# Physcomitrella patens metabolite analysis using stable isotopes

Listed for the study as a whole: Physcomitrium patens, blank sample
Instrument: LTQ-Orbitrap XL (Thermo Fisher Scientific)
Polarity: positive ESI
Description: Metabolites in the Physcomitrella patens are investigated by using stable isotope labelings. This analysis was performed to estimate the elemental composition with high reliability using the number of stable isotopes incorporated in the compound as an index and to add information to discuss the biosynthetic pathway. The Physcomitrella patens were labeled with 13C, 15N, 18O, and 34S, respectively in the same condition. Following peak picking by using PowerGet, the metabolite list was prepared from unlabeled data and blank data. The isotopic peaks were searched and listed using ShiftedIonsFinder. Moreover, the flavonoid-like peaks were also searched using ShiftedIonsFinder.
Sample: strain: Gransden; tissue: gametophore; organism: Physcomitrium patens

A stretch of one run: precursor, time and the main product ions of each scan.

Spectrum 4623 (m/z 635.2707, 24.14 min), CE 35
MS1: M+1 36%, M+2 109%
peak,mz,Height
1,617.215,1000
2,589.313,208
3,607.246,198
4,472.266,106
5,498.261,55
6,454.253,49
7,480.271,37
8,470.135,33
9,599.236,21
10,398.327,20

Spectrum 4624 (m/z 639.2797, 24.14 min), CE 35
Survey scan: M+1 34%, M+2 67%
peak,mz,Height
1,621.264,1000
2,619.219,250
3,611.240,221
4,620.260,157
5,593.280,142
6,591.280,125
7,474.239,92
8,502.194,69
9,476.302,61
10,610.325,52

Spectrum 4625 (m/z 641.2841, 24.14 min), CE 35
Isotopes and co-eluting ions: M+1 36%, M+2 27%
peak,mz,Height
1,623.274,1000
2,621.293,385
3,613.238,245
4,593.209,237
5,622.224,150
6,476.266,120
7,620.519,111
8,595.387,84
9,612.391,80
10,504.197,67

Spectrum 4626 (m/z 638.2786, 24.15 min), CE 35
peak,mz,Height
1,620.286,1000
2,592.119,236
3,610.224,227
4,619.406,161
5,618.241,127
6,475.274,64
7,609.329,56
8,474.277,49
9,473.264,48
10,590.337,46

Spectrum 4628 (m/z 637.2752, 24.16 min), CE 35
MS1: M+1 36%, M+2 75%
peak,mz,Height
1,619.237,1000
2,617.260,844
3,618.232,412
4,620.225,240
5,609.218,146
6,589.255,140
7,607.208,131
8,472.226,116
9,591.261,95
10,474.226,58

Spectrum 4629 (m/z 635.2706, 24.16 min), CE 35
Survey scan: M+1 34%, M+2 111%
peak,mz,Height
1,617.274,1000
2,589.251,150
3,607.290,134
4,472.275,67
5,498.209,36
6,454.257,33
7,470.229,24
8,480.259,22
9,599.292,13
10,398.187,12

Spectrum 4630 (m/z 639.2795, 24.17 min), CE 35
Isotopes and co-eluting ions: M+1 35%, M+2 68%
peak,mz,Height
1,621.187,1000
2,619.161,184
3,611.266,117
4,591.372,57
5,593.471,44
6,474.359,40
7,592.822,39
8,502.326,38
9,476.281,32
10,484.320,28

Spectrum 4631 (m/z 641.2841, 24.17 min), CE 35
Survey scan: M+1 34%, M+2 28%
peak,mz,Height
1,623.258,1000
2,621.306,304
3,622.470,174
4,613.296,133
5,593.188,131
6,476.180,79
7,612.454,53
8,595.336,50
9,620.381,48
10,504.279,33

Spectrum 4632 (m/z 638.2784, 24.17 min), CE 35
peak,mz,Height
1,620.290,1000
2,619.413,438
3,610.196,152
4,618.463,148
5,592.424,127
6,609.123,121
7,591.467,96
8,474.252,62
9,475.239,54
10,617.386,49

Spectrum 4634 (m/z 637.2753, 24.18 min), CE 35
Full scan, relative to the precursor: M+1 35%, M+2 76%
peak,mz,Height
1,619.272,1000
2,617.227,864
3,618.250,435
4,620.271,258
5,609.228,88
6,589.209,84
7,607.302,79
8,591.300,75
9,472.266,54
10,590.286,38

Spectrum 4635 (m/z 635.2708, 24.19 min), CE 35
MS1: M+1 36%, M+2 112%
peak,mz,Height
1,617.185,1000
2,589.267,81
3,607.210,73
4,472.200,37
5,498.149,18
6,480.265,16
7,454.241,16
8,470.139,14
9,398.245,12

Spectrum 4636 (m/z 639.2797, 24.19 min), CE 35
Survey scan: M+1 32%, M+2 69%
peak,mz,Height
1,621.142,1000
2,619.139,138
3,611.337,65
4,593.299,42
5,591.187,39
6,474.200,27
7,476.216,19
8,610.340,19
9,502.291,18
10,592.505,16

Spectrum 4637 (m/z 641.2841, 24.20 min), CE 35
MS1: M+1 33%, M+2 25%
peak,mz,Height
1,623.156,1000
2,621.190,227
3,613.249,81
4,593.319,63
5,476.256,42
6,595.333,23
7,612.235,22
8,504.201,20
9,486.378,17
10,458.218,15

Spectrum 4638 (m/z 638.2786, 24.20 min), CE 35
peak,mz,Height
1,620.268,1000
2,619.495,348
3,618.365,122
4,610.238,121
5,592.390,90
6,609.166,69
7,591.404,42
8,617.397,40
9,474.237,31
10,590.370,30

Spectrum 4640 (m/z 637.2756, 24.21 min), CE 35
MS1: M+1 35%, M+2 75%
peak,mz,Height
1,619.278,1000
2,617.310,954
3,618.382,513
4,620.262,286
5,607.293,64
6,591.262,61
7,589.252,60
8,609.191,58
9,472.245,47
10,474.291,30

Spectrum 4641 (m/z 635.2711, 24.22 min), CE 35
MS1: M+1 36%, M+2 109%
peak,mz,Height
1,617.185,1000
2,589.257,57
3,607.315,55
4,472.196,28
5,498.187,19
6,480.332,16
7,454.247,11

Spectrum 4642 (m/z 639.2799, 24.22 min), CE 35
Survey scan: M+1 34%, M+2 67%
peak,mz,Height
1,621.184,1000
2,619.222,136
3,611.303,46
4,593.323,37
5,591.375,25
6,474.191,22
7,610.605,22
8,502.272,15
9,484.172,13
10,476.375,12

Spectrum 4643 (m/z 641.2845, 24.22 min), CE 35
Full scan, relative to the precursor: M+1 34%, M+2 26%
peak,mz,Height
1,623.168,1000
2,621.305,185
3,613.213,67
4,593.289,40
5,476.162,35
6,620.379,26
7,504.218,19
8,595.399,18
9,612.209,15
10,486.269,14

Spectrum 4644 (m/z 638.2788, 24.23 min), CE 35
peak,mz,Height
1,620.186,1000
2,618.297,82
3,610.206,78
4,592.259,63
5,475.157,22
6,609.503,17
7,501.296,15
8,590.266,14
9,474.173,13
10,483.286,12

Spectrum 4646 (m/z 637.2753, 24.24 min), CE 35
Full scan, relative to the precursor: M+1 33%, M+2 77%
peak,mz,Height
1,619.286,1000
2,617.243,901
3,618.361,534
4,620.280,300
5,609.300,82
6,607.261,68
7,589.215,49
8,591.272,44
9,472.257,42
10,590.376,31

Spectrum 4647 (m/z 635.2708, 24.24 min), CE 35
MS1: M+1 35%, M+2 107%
peak,mz,Height
1,617.260,1000
2,607.241,78
3,589.309,58
4,472.221,24
5,498.211,18
6,480.192,15

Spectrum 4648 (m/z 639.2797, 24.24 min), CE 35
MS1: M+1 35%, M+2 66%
peak,mz,Height
1,621.178,1000
2,619.331,126
3,611.279,81
4,593.344,32
5,591.233,29
6,474.191,22
7,610.627,19
8,502.241,14
9,484.290,12
10,476.317,11

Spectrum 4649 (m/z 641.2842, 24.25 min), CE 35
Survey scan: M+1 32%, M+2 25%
peak,mz,Height
1,623.317,1000
2,622.488,251
3,621.278,209
4,613.294,105
5,593.367,41
6,612.490,39
7,476.357,32
8,620.203,27
9,595.317,25
10,504.301,19

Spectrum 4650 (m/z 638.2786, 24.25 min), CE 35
peak,mz,Height
1,620.331,1000
2,619.414,238
3,610.387,143
4,618.312,84
5,592.309,62
6,609.382,53
7,591.460,33
8,475.305,28
9,474.164,23
10,617.405,22

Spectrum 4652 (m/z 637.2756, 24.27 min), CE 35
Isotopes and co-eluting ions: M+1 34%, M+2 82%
peak,mz,Height
1,619.273,1000
2,617.260,953
3,618.421,604
4,620.275,273
5,609.269,166
6,607.247,160
7,589.237,77
8,608.330,72
9,610.307,69
10,591.267,56

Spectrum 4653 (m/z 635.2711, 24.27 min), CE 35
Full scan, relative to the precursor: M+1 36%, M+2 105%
peak,mz,Height
1,617.215,1000
2,607.281,167
3,589.241,60
4,472.337,29
5,498.229,18
6,480.263,14
7,454.255,13
8,470.083,10

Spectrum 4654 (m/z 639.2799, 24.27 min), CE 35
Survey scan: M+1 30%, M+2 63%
peak,mz,Height
1,621.160,1000
2,611.327,185
3,619.238,122
4,610.473,40
5,591.269,36
6,474.116,34
7,593.308,32
8,502.328,26
9,476.374,16
10,618.456,16

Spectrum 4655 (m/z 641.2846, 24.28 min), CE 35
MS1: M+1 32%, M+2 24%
peak,mz,Height
1,623.320,1000
2,613.359,321
3,622.491,275
4,621.232,223
5,612.518,103
6,593.334,70
7,476.090,55
8,620.417,49
9,595.298,35
10,504.227,31

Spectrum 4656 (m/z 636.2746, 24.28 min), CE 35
peak,mz,Height
1,618.307,1000
2,608.311,296
3,617.402,134
4,590.266,100
5,607.467,79
6,473.174,34
7,472.241,23
8,589.230,18
9,499.160,17
10,455.354,16

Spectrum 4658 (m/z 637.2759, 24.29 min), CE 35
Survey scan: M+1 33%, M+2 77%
peak,mz,Height
1,619.229,1000
2,617.259,825
3,618.238,427
4,609.312,370
5,607.277,354
6,620.223,286
7,610.398,145
8,608.316,141
9,589.270,86
10,591.341,54

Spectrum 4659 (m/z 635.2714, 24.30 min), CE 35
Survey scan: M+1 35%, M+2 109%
peak,mz,Height
1,617.240,1000
2,607.257,416
3,589.398,86
4,472.261,48
5,498.140,25
6,470.245,19
7,454.337,19
8,480.305,16
9,468.199,12

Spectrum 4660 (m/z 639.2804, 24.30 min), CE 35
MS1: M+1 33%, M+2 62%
peak,mz,Height
1,621.278,1000
2,611.343,542
3,620.319,203
4,619.288,160
5,610.586,154
6,593.418,66
7,591.271,44
8,474.284,40
9,609.744,39
10,502.192,37

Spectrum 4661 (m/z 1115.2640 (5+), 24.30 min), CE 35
peak,mz,Height
1,1352.592,1000
2,1081.435,639
3,1332.051,565
4,1348.531,434
5,1365.203,416
6,1368.638,378
7,1353.373,368
8,1323.985,367
9,1369.472,352
10,1328.180,292

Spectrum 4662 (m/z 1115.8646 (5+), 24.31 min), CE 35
peak,mz,Height
1,1353.530,1000
2,1352.791,833
3,1369.388,677
4,1328.185,579
5,1364.884,469
6,1082.135,463
7,1332.090,458
8,1366.233,438
9,1081.460,420
10,1279.385,380

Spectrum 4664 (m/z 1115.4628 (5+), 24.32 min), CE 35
peak,mz,Height
1,1354.057,1000
2,1352.865,547
3,1369.270,420
4,1082.067,405
5,1365.486,391
6,1331.657,283
7,1366.303,278
8,1352.134,275
9,1349.214,251
10,1370.111,243

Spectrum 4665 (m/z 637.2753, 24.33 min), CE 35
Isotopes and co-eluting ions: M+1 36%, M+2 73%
peak,mz,Height
1,619.243,1000
2,609.269,732
3,618.442,208
4,608.525,190
5,617.258,116
6,591.387,103
7,474.291,56
8,472.302,40
9,589.157,35
10,500.280,33

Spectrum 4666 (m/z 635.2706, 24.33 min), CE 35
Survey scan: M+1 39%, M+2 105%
peak,mz,Height
1,617.208,1000
2,607.326,723
3,589.320,118
4,472.211,58
5,498.201,30
6,470.268,27
7,480.288,26
8,454.231,25
9,599.219,16
10,398.290,10

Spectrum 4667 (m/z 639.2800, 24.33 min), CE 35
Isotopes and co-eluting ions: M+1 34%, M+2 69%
peak,mz,Height
1,621.232,1000
2,611.301,841
3,620.246,247
4,610.535,225
5,619.285,195
6,591.206,91
7,593.313,79
8,609.751,54
9,474.272,52
10,502.252,46

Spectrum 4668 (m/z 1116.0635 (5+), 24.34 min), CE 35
peak,mz,Height
1,1353.449,1000
2,1081.733,308
3,1366.235,306
4,1369.336,279
5,1365.322,275
6,1352.314,267
7,1357.650,259
8,1082.631,245
9,1332.452,235
10,1348.695,211

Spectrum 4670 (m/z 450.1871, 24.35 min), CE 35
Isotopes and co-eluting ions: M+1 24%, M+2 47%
peak,mz,Height
1,311.108,1000
2,432.126,771
3,303.116,701
4,309.042,310
5,321.087,275
6,433.178,84
7,182.062,52
8,304.214,47
9,285.226,41
10,312.104,37

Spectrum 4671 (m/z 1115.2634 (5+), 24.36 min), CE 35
peak,mz,Height
1,1352.701,1000
2,1369.064,589
3,1351.833,503
4,1081.350,471
5,1328.157,425
6,1353.380,407
7,1331.677,353
8,1357.053,350
9,1278.973,292
10,1279.687,275

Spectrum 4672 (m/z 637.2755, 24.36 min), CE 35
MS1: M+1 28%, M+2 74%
peak,mz,Height
1,619.275,1000
2,609.322,670
3,618.541,269
4,608.576,153
5,591.312,133
6,617.269,121
7,474.261,57
8,472.182,48
9,589.216,35
10,500.337,34

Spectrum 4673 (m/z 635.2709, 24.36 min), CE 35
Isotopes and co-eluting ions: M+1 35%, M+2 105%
peak,mz,Height
1,617.176,1000
2,607.241,554
3,589.266,117
4,472.349,60
5,498.169,37
6,480.203,27
7,454.284,25
8,470.105,24
9,599.210,16
10,398.297,11

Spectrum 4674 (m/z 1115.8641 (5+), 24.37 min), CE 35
peak,mz,Height
1,1353.561,1000
2,1352.743,687
3,1081.555,442
4,1365.275,432
5,1368.920,380
6,1366.148,342
7,1279.225,335
8,1332.717,325
9,1082.383,306
10,1369.698,298

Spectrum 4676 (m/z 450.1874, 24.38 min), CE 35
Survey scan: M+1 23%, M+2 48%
peak,mz,Height
1,311.049,1000
2,303.144,699
3,432.086,699
4,309.106,317
5,321.038,234
6,433.208,80
7,312.130,57
8,182.119,45
9,304.239,44
10,285.096,36

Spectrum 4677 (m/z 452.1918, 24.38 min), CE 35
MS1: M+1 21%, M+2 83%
peak,mz,Height
1,434.090,1000
2,305.263,570
3,311.069,564
4,313.161,427
5,323.131,257
6,309.142,134
7,287.221,42
8,312.083,41
9,182.061,37
10,303.112,30

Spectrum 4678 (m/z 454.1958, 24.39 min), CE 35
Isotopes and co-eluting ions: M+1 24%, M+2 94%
peak,mz,Height
1,313.103,1000
2,436.151,720
3,434.231,554
4,305.206,443
5,325.067,416
6,307.151,392
7,311.049,378
8,184.080,72
9,315.147,39
10,182.130,27

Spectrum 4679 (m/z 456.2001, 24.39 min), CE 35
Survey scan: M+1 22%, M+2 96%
peak,mz,Height
1,436.137,1000
2,307.134,863
3,313.084,731
4,315.229,597
5,438.043,344
6,327.153,342
7,311.018,180
8,309.341,71
9,184.112,64
10,308.728,32

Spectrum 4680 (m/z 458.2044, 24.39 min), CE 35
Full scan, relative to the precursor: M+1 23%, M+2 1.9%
peak,mz,Height
1,315.068,1000
2,438.126,878
3,309.125,663
4,313.071,311
5,329.084,301
6,440.092,209
7,311.120,57
8,186.147,48
9,184.118,35
10,289.218,27

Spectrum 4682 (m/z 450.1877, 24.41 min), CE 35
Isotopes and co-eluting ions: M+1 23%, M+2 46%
peak,mz,Height
1,311.079,1000
2,303.141,744
3,432.121,710
4,309.039,302
5,321.095,251
6,433.115,70
7,182.154,53
8,304.205,48
9,312.189,46
10,285.237,38

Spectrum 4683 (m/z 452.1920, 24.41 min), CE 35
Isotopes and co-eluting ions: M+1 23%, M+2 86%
peak,mz,Height
1,434.169,1000
2,305.130,829
3,311.074,712
4,313.048,632
5,323.003,310
6,309.087,174
7,182.103,60
8,303.129,56
9,287.194,39
10,184.190,35

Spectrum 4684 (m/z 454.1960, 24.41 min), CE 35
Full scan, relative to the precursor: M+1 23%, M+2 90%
peak,mz,Height
1,313.064,1000
2,436.153,685
3,434.243,467
4,305.221,443
5,307.074,420
6,311.058,348
7,325.139,331
8,184.186,58
9,166.103,43
10,315.190,27

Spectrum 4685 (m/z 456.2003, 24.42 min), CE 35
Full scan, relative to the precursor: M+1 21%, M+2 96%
peak,mz,Height
1,436.191,1000
2,313.104,759
3,307.106,753
4,315.101,649
5,326.983,412
6,438.141,261
7,311.101,182
8,309.176,125
9,184.131,46
10,186.016,33

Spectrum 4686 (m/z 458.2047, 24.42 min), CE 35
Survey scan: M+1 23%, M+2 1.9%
peak,mz,Height
1,315.081,1000
2,438.121,960
3,309.203,704
4,313.074,330
5,329.086,326
6,440.174,216
7,311.226,74
8,186.041,72
9,184.117,38
10,307.100,33

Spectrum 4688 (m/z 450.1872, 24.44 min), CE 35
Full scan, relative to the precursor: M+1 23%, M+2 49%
peak,mz,Height
1,311.063,1000
2,303.170,677
3,432.090,664
4,309.077,298
5,321.023,250
6,433.089,67
7,304.251,44
8,182.157,38
9,312.096,35
10,164.136,34

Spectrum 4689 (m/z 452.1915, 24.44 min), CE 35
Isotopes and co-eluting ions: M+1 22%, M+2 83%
peak,mz,Height
1,434.082,1000
2,305.226,573
3,311.077,539
4,313.118,421
5,323.088,245
6,309.024,128
7,304.341,64
8,312.365,61
9,303.060,52
10,287.153,41

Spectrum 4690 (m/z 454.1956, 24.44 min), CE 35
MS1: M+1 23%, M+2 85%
peak,mz,Height
1,313.094,1000
2,436.194,706
3,434.171,521
4,307.097,451
5,305.141,448
6,311.046,328
7,325.102,321
8,184.159,62
9,166.071,39
10,315.132,34

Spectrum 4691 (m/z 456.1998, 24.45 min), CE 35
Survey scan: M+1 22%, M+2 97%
peak,mz,Height
1,436.121,1000
2,313.098,818
3,307.211,807
4,315.119,616
5,438.109,359
6,327.208,304
7,311.092,201
8,309.259,111
9,184.182,46
10,166.203,34

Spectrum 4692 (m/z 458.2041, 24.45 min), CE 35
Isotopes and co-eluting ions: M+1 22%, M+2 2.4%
peak,mz,Height
1,315.079,1000
2,438.147,850
3,309.182,660
4,313.022,314
5,329.140,267
6,440.158,204
7,186.149,63
8,311.063,58
9,166.002,26
10,168.061,25

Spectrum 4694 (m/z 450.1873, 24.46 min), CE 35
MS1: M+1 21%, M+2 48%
peak,mz,Height
1,311.086,1000
2,432.070,691
3,303.181,652
4,309.075,293
5,321.028,219
6,433.206,60
7,312.207,42
8,304.274,40
9,182.133,39
10,164.041,34
